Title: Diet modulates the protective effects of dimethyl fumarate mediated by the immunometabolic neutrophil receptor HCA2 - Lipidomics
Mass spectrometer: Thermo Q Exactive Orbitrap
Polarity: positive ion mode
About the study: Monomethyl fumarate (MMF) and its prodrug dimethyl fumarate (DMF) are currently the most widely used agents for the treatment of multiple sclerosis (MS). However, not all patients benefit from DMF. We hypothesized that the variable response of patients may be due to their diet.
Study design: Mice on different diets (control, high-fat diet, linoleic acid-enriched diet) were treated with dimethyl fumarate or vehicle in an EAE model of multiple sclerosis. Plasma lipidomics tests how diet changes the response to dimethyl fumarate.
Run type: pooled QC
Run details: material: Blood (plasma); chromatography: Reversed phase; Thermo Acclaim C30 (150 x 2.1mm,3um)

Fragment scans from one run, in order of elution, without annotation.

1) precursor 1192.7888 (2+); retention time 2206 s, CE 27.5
<444.9312, 100>
<362.9277, 85>
<226.9523, 74>
<430.9162, 65>
<376.9426, 49>
<240.9688, 40>
<2009.1938, 38>
<1119.4780, 33>
<498.9023, 32>
<913.0946, 27>
<375.3219, 26>
<421.8575, 24>
<241.2658, 23>
<356.2714, 21>
<259.1324, 20>

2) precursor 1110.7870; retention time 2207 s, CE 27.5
<226.9523, 100>
<362.9279, 51>
<91.9540, 45>
<430.9153, 32>
<91.9479, 31>
<197.2219, 15>
<293.7423, 14>
<182.9104, 13>

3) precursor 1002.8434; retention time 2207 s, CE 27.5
<240.9669, 100>
<91.9537, 79>
<226.9526, 70>
<376.9418, 41>
<91.9475, 36>
<90.9770, 33>
<887.7967, 26>
<508.4732, 25>
<73.9988, 21>
<98.1152, 21>

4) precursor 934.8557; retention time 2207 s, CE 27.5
<91.9531, 100>
<240.9678, 88>
<226.9521, 69>
<90.9772, 46>
<703.8980, 29>
<104.9929, 25>
<153.9108, 24>
<171.0771, 22>
<77.9986, 22>
